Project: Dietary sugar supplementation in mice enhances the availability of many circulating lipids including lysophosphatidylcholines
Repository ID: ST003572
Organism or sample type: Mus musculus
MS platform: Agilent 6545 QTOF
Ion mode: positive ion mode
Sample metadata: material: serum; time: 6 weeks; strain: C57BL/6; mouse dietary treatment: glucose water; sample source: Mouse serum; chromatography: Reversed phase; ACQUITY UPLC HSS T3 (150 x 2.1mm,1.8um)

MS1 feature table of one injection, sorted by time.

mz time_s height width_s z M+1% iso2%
792.8 763 6.8e2 9 - - -
302.2 763 6.2e2 8 - - -
836.8 763 3.7e2 21 - - -
638.3 763 3.2e2 3 - - -
946.8 763 3.2e2 4 - - -
968.8 763 2.9e2 4 - - -
329.2 763 8.8e2 4 - - -
307.3 763 6.4e2 5 - - -
434.8 763 4.6e2 26 - - -
257.3 763 4.2e2 2 - - -
323.3 763 3.9e2 13 - - -
493.4 763 3.9e2 3 - - -
748.8 763 3.6e2 4 - - -
250.2 763 2.8e2 5 - - -
456.8 764 5.2e2 22 - - -
214.9 764 5.1e2 11 - - -
285.3 764 3.6e2 4 - - -
610.8 764 3.4e2 8 - - -
266.2 764 4.3e2 7 - - -
281.3 764 3.4e2 4 - - -
671.6 765 6.0e2 2 - - -
641.6 765 4.9e2 2 - - -
880.7 765 2.9e2 5 - - -
284.3 765 1.4e3 8 - - -
649.7 765 9.1e2 4 1 58 -
376.3 766 1.6e3 10 - - -
751.6 766 4.7e2 13 - - -
660.6 766 4.5e2 17 - - -
752.1 767 4.3e2 8 - - -
617.6 767 3.7e2 5 - - -
593.6 768 5.7e2 11 - - -
377.3 768 4.0e2 9 - - -
716.4 768 3.5e2 10 - - -
315.2 768 7.3e2 6 - - -
163.1 768 4.4e2 3 - - -
552.5 769 6.9e2 3 - - -
314.2 769 4.5e2 3 - - -
265.3 769 4.4e2 15 - - -
514.3 769 3.7e2 6 - - -
241.2 769 3.7e2 5 - - -
153.1 769 6.2e2 6 - - -
167.1 770 5.3e2 6 - - -
227.2 770 4.3e2 5 - - -
296.3 770 1.5e3 7 - - -
552.5 770 7.3e2 2 - - -
163.1 770 6.8e2 3 - - -
383.4 770 6.8e2 9 - - -
191.2 770 4.0e2 6 - - -
209.2 770 3.3e2 5 - - -
181.2 771 3.9e2 3 - - -
422.3 771 3.4e2 3 - - -
177.2 772 4.0e2 7 - - -
528.4 772 3.9e2 29 - - -
760.5 772 3.8e2 20 - - -
593.5 772 2.9e2 5 - - -
858.7 773 3.3e2 8 - - -
505.4 773 3.6e2 5 - - -
654.8 773 2.9e2 6 - - -
484.4 775 3.8e2 6 - - -
908.6 775 2.4e2 3 - - -
224.9 778 4.2e2 49 - - -
290.3 778 8.4e2 4 - - -
451.4 778 3.9e2 4 - - -
780.6 780 4.9e2 13 - - -
456.8 781 4.8e2 12 - - -
660.8 781 5.2e2 24 - - -
892.5 781 3.9e2 10 - - -
508.5 782 5.2e2 6 - - -
716.4 782 3.3e2 13 - - -
781.1 782 3.7e2 11 - - -
760.5 783 4.1e2 39 - - -
704.5 783 2.4e2 3 - - -
434.8 785 4.1e2 8 - - -
729.2 785 4.7e2 5 - - -
528.4 785 3.9e2 7 - - -
484.4 785 3.3e2 8 - - -
702.2 786 8.7e2 6 1 70 -
730.2 786 5.4e2 2 - - -
704.2 786 5.1e2 5 - - -
456.5 786 4.0e2 17 - - -
796.6 788 2.9e2 14 - - -
716.4 788 3.9e2 9 - - -
240.2 791 6.3e2 9 - - -
936.6 791 2.8e2 7 - - -
198.2 792 6.7e2 7 - - -
484.4 792 4.2e2 13 - - -
212.2 792 7.6e2 6 - - -
184.2 792 7.6e2 6 - - -
619.6 793 1.5e3 9 1 46 -
226.2 793 6.0e2 8 - - -
382.4 793 5.3e2 6 - - -
170.2 793 5.1e2 7 - - -
376.3 793 1.0e3 7 - - -
268.3 793 5.8e2 7 - - -
296.3 793 5.5e2 4 - - -
156.1 793 5.1e2 7 - - -
303.3 794 6.5e2 7 - - -
254.2 794 5.8e2 6 - - -
322.3 794 6.3e2 8 - - -
341.4 794 3.8e2 8 - - -
